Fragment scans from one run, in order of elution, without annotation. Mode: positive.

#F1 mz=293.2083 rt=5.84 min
84.9604(13),117.9944(8),
155.1097(8),167.0364(8),
184.0695(9),247.0517(7),
250.9406(7),266.0518(7),
269.9873(10),273.1053(9),
275.1451(7),293.2094(100)

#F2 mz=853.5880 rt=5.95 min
102.0930(4),161.0192(3),
184.0722(6),295.0217(3),
353.0714(3),353.2036(5),
397.1052(3),447.2701(2),
479.2860(5),608.2422(4),
672.5041(3),689.5270(5),
693.0035(3),724.1966(3),
768.9613(3),787.0327(3),
798.5395(3),853.5866(100)

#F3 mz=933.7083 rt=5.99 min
243.0924(5),261.1002(7),
319.1934(14),337.2066(46),
338.2060(10),343.2204(9),
355.2177(88),356.2190(17),
373.2269(10),635.4556(100),
636.4597(40),637.4630(5)

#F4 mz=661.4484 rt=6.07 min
95.0865(7),170.9055(12),
286.8858(6),315.0249(8),
331.2014(8),331.3503(8),
333.2072(7),342.3146(6),
431.7459(9),476.2092(10),
484.9809(6),498.2798(6),
503.3291(7),560.0100(10),
605.4282(8),625.0392(6),
659.4259(6),661.4461(100)

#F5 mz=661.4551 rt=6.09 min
118.0907(9),122.0278(10),
172.0292(9),179.1036(12),
200.8297(9),229.1565(7),
251.0462(7),257.1006(9),
259.0899(7),297.1435(8),
300.1405(7),380.0199(8),
439.2564(11),445.6761(9),
467.2124(10),479.2727(8),
490.0922(7),661.4525(100)

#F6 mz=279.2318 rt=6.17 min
79.0559(15),81.0684(10),
121.1026(11),137.0947(9),
139.1124(13),141.9948(10),
149.0217(14),178.0555(12),
183.1288(11),184.0787(9),
187.1412(11),228.9069(9),
243.1291(10),243.7907(10),
251.2379(11),275.1537(11),
275.9594(10),279.2292(100)

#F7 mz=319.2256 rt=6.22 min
86.0965(2),102.0046(3),
136.9379(2),149.0591(2),
151.0982(2),158.0367(2),
173.0214(1),184.0430(1),
212.1001(2),240.1023(2),
270.1154(2),274.2652(2),
284.2889(2),286.0850(3),
304.1631(2),314.0688(1),
319.2219(100)

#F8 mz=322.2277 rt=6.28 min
93.0206(2),99.0260(2),
112.0286(23),121.0340(11),
131.0016(11),149.0130(7),
150.0166(3),167.0248(7),
211.2055(3),217.1289(42),
218.1170(2),223.0492(10),
267.1615(2),285.1725(5),
285.2429(5),303.1858(16),
320.2286(3),322.2280(100)

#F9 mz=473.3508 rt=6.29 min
112.0293(17),131.0024(8),
217.1272(15),223.0481(13),
303.1836(7),322.2262(100),
322.7282(38),323.2292(12),
342.7345(6),359.2094(5),
473.3441(6)

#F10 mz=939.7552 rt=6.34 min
321.2099(8),339.2215(36),
340.2250(8),345.2379(23),
357.2316(45),358.2341(11),
375.2422(21),376.2459(4),
639.4883(100),640.4920(39),
641.4930(8)

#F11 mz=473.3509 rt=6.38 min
112.0297(8),131.0019(4),
149.0127(5),217.1285(11),
223.0507(6),285.1745(6),
303.1848(15),322.2271(100),
322.7297(40),323.2289(11),
331.2333(9),359.2096(5),
377.2237(5),473.3477(13)

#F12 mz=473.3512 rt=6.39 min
112.0285(6),131.0021(6),
217.1291(10),223.0514(6),
285.1773(5),303.1867(14),
322.2260(100),322.7299(38),
323.2318(8),324.2234(4),
331.2341(9),342.7401(8),
359.2099(7),377.2181(5),
473.3486(22)

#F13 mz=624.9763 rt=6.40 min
322.2279(19),322.7288(7),
323.2556(6),325.2350(100),
326.2386(11),473.3529(12),
473.8543(7),540.0059(5),
622.0300(55),623.0336(9)

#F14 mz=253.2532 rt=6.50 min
81.0707(13),83.0849(5),
95.0863(22),97.1000(9),
109.0989(11),111.1165(13),
117.0813(5),123.0768(5),
123.1172(11),141.1277(89),
142.1360(11),169.1557(6),
179.1731(5),183.1740(5),
207.1773(6),235.2443(30),
237.1445(5),253.2503(100)

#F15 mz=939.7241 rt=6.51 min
343.2227(100),344.2267(20),
641.4753(24),642.4806(10)

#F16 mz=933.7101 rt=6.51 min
337.2051(8),343.2224(48),
355.2162(52),356.2182(8),
373.2277(35),374.2291(7),
635.4585(100),636.4603(40),
637.4639(9),641.4732(6)

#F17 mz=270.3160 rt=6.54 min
81.0012(9),83.0639(6),
85.1031(10),107.0826(6),
116.0777(7),118.0615(7),
197.0750(10),226.0677(9),
255.1587(9),260.1561(5),
270.3136(100)

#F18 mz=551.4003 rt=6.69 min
112.0292(11),123.1220(6),
131.0012(9),133.0858(11),
177.1146(5),197.1169(6),
243.1365(9),319.1960(9),
337.2035(22),372.2304(7),
374.2575(100),374.7627(53),
375.2585(17),375.7550(6),
376.2526(10),548.3742(10),
549.2985(7),549.3618(6)

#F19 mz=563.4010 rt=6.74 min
135.1230(9),149.0112(10),
197.1173(14),204.1927(11),
209.1151(19),243.1400(10),
255.1474(10),270.7467(11),
304.1603(13),335.1637(10),
335.1931(9),355.2090(9),
374.2639(20),374.7603(11),
386.2582(100),386.7613(69),
387.2266(10),387.2609(22)

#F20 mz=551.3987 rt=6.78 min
197.1195(8),206.1284(8),
319.1913(5),337.2052(21),
338.2175(12),374.2606(100),
374.7644(57),375.2642(10),
376.2555(5),551.4058(10)

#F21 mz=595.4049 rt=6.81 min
83.0899(9),95.0154(8),
125.0010(9),238.1133(8),
256.7178(8),314.2849(10),
315.0453(9),317.1382(8),
317.1790(28),318.1842(13),
319.1573(8),335.1933(100),
336.1932(11),339.2894(9),
417.2771(8),592.5363(8),
593.3456(9),595.3998(11)

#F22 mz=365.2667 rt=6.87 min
103.1134(5),116.9770(5),
153.0698(5),165.0268(5),
179.0654(4),220.0619(6),
276.9347(4),297.2148(4),
301.1464(9),303.1501(4),
309.2833(4),319.1525(8),
337.1692(4),339.1643(6),
342.1761(6),363.2144(5),
363.2909(6),365.2691(100)

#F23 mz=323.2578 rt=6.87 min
81.0635(6),131.0024(6),
134.0708(4),165.1658(10),
167.1456(5),186.2165(5),
225.1096(5),284.2650(5),
304.1933(4),307.1393(6),
321.1873(4),321.2051(6),
321.2924(6),323.2560(100)

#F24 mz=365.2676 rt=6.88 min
80.9493(9),110.9644(8),
135.0503(5),154.0751(6),
167.0347(6),190.0493(5),
219.9176(7),234.9112(8),
240.9144(6),243.0895(4),
263.2034(9),319.1907(5),
320.1562(5),335.1918(7),
336.1873(5),346.2759(6),
363.3495(5),365.2657(100)

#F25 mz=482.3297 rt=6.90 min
104.1079(15),125.0016(10),
129.0907(8),140.0729(8),
156.0106(8),162.1122(9),
184.0711(11),196.9841(10),
310.3082(22),311.3115(13),
335.1911(8),341.3061(100),
342.3100(21),421.2719(10),
465.0457(8),465.3123(8),
480.3333(10),482.3236(57)

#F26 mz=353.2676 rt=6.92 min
80.9488(2),85.1031(3),
86.0311(2),114.0256(2),
119.0852(2),131.0903(2),
147.1208(2),184.0751(3),
196.0145(2),203.1375(2),
209.0715(2),313.3082(3),
331.2179(2),331.3018(9),
350.7579(7),351.1732(3),
351.2599(5),353.2647(100)

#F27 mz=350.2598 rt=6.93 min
95.0890(12),112.0288(43),
121.0347(28),131.0019(10),
149.0137(17),167.0218(10),
223.0502(22),231.1415(23),
239.2372(10),293.0478(8),
313.2125(16),313.2773(12),
314.2000(9),314.2281(7),
314.2690(9),331.2168(42),
332.2173(10),350.2584(100)

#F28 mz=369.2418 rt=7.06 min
112.0302(15),131.0031(5),
149.0169(6),223.0463(20),
231.1479(8),310.3116(4),
323.3262(4),331.2184(10),
350.2580(100),350.7608(46),
359.2629(6),369.2364(13)

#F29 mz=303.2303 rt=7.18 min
121.8489(11),135.0611(6),
143.0927(5),147.0805(7),
175.0188(9),217.0327(6),
220.2154(4),258.1322(5),
303.2289(100)

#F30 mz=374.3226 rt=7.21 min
83.0838(20),95.0906(19),
137.1344(21),163.1482(20),
223.1323(22),247.2428(64),
265.2492(100),266.2611(27),
283.2360(22),335.1842(31),
339.2262(62),339.2927(37),
340.2986(31),357.2321(48),
357.3043(59),358.2343(20),
372.2981(20),372.3506(20)

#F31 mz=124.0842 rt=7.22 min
81.0697(6),83.0568(5),
93.8837(9),124.0863(100)

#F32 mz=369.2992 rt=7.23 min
154.1809(10),177.1114(7),
181.0818(6),193.0825(7),
195.0802(7),247.1665(12),
250.0930(8),263.1963(8),
263.2267(8),276.6991(10),
298.1473(9),324.3671(8),
339.2082(9),340.3792(11),
351.2961(13),367.1485(7),
367.2922(11),369.2970(100)

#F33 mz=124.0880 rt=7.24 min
123.0933(18),124.0873(100)

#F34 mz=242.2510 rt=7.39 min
84.0823(9),124.0677(8),
142.9213(9),185.0407(6),
213.1266(9),226.1866(9),
242.2479(100)

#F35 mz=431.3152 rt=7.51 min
168.0941(5),174.0547(6),
183.0616(11),209.1904(7),
211.0732(7),244.1200(7),
343.1469(10),359.2130(11),
428.3044(7),429.3549(5),
431.3157(100)

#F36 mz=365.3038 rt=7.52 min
119.0877(7),185.0234(9),
214.0465(5),226.9509(9),
294.1084(8),324.9554(7),
325.7619(6),363.1620(5),
363.2706(6),365.3023(100)

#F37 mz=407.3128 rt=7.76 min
82.9456(3),96.0497(3),
118.0698(3),163.0739(4),
182.0519(4),184.0756(13),
207.0737(3),209.0902(3),
264.2591(3),266.8436(5),
319.1876(3),327.2028(3),
329.2728(4),360.1941(3),
367.1945(3),405.2194(4),
405.2784(3),407.3115(100)

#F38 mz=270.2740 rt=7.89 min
112.1138(7),131.0579(5),
173.8988(7),181.0905(8),
188.0991(8),195.0682(4),
217.1037(4),251.0884(6),
251.2093(5),270.2769(100)

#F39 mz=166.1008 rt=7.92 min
84.9550(7),120.0870(10),
123.0917(11),124.0863(63),
125.0526(10),125.0827(5),
148.0879(23),149.1017(6),
166.0994(100)

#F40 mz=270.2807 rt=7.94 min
142.1599(8),169.0489(7),
208.0507(6),230.1405(7),
245.9637(5),254.2766(6),
270.2774(100)

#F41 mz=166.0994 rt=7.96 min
108.0095(9),123.0932(7),
124.0572(8),124.0864(78),
125.0690(18),125.0807(21),
148.0865(7),166.0968(100)

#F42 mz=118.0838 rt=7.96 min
95.9448(3),100.1080(5),
118.0857(100)

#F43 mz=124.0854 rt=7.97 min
83.0633(1),110.9628(1),
116.9711(1),124.0867(100)

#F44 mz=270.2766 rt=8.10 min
80.9442(67),85.1028(100),
111.1131(80),127.1119(87),
184.9870(80),231.1258(60)

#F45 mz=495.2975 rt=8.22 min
80.9489(5),184.0711(5),
185.8793(4),186.8937(5),
207.0580(6),217.0692(4),
223.9163(9),281.2841(4),
282.8167(6),301.0147(5),
316.7669(4),352.1929(4),
389.0437(4),427.2162(4),
431.3406(5),441.7881(4),
492.1627(5),495.3003(100)

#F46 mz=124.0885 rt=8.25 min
83.0628(5),124.0870(100)

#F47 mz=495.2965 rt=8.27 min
87.1047(6),148.0883(6),
160.9101(6),184.0750(10),
184.8903(17),194.0275(8),
221.9193(6),239.2440(7),
243.8548(6),246.8819(7),
254.2444(7),302.8282(6),
340.8191(8),357.1349(7),
379.2097(7),493.2003(10),
493.5448(8),495.3007(100)

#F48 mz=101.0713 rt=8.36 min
83.0848(5),101.0716(100)

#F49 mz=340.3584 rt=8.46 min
80.9501(10),88.0588(3),
88.0725(3),137.0569(3),
184.0760(4),229.0706(5),
243.0843(4),251.1206(3),
255.2110(4),298.1653(4),
301.0983(4),319.9438(4),
321.3225(3),338.0631(3),
338.1052(13),338.3372(4),
340.3595(100)

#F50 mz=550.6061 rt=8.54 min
115.0481(47),117.0896(45),
138.0893(47),145.0998(45),
184.8920(45),244.1641(100),
265.2646(58),284.8884(47),
297.2368(47),298.3447(66),
299.3036(84),384.7408(52),
402.7521(66),481.1271(55),
484.4808(90),521.7230(52),
547.4940(68),548.6229(84)

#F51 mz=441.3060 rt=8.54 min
80.9439(58),119.0004(52),
162.9088(100),167.0654(61),
186.8912(52),236.9928(61),
306.8999(84),347.7801(55),
382.2447(55),392.7876(55),
402.1389(58),412.9560(52),
439.5203(58)

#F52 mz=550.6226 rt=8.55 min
80.9498(2),97.0679(2),
140.0726(3),211.9032(2),
215.1393(3),216.9187(2),
252.0346(2),282.2768(2),
296.2679(3),298.3499(4),
313.2116(3),315.8514(2),
325.7504(2),384.7323(2),
390.2424(2),400.2506(2),
548.3981(2),550.6306(100)

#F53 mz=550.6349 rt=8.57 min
90.9791(2),107.9684(2),
144.1017(2),186.1271(2),
213.1011(2),216.9258(2),
243.0729(2),282.2805(2),
296.3294(2),298.3460(6),
384.7363(3),402.7452(3),
404.1290(2),407.9994(2),
447.2982(2),530.3450(2),
548.3752(2),550.6309(100)

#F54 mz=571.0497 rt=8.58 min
117.0896(10),186.1261(16),
215.1437(8),216.1450(7),
244.1666(8),296.9638(8),
369.3560(7),457.2134(7),
487.3316(7),523.7695(8),
540.6296(6),551.6960(7),
552.0591(6),565.2946(10),
567.5700(6),569.3946(6),
569.4543(6),571.0543(100)

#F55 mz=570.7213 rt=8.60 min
81.0291(5),117.0890(7),
169.0250(5),184.8885(10),
186.1208(4),215.1493(15),
228.8205(5),231.9374(4),
247.8224(5),273.1834(4),
283.1964(5),286.7933(4),
338.9620(5),368.9986(5),
405.3222(4),540.6456(6),
568.5644(10),570.7167(100)

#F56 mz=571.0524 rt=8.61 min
80.9520(6),213.0137(6),
233.1711(6),248.1595(5),
267.1773(6),268.2940(9),
282.8380(6),305.8692(5),
331.7260(8),342.7774(6),
354.9955(8),389.2430(5),
539.7601(6),551.7028(6),
567.6195(8),568.3829(6),
568.5724(16),571.0523(100)

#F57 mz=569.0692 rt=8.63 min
117.0881(67),175.1358(49),
184.9808(38),186.1254(36),
190.8891(75),244.1716(51),
247.8283(100),273.1841(40),
282.2761(56),284.2928(41),
284.8098(41),300.2873(38),
301.1870(44),347.1116(41),
352.7987(57),381.2298(36),
405.7605(43),566.5641(52)

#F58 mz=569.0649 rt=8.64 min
117.0899(100),157.1058(48),
175.1330(66),205.1120(43),
215.1539(44),231.0672(47),
233.1714(73),247.8241(79),
282.2726(62),283.2805(40),
296.9514(42),340.2320(47),
352.8028(60),429.2863(52),
430.9019(43),506.2135(51),
563.3812(69),566.4343(42)

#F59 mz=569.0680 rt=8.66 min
81.0324(100),95.0857(24),
184.8884(54),186.1237(56),
188.7757(29),190.9104(22),
197.0148(22),215.1440(49),
233.1725(47),244.1627(23),
247.8283(31),282.2764(57),
325.2148(25),352.7948(39),
355.9585(28),438.2940(38),
504.6783(25),564.5703(23)

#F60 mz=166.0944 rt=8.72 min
124.0864(57),125.0662(4),
125.0884(19),133.9722(5),
148.1410(7),166.0977(100)

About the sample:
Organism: Homo sapiens
Instrument: impact
Extract: ethanol-water (9:1)
Clinical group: healthy
Method: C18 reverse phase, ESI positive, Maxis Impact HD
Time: day 12
Material: feces
Dataset: Malawi Legume Study
MassIVE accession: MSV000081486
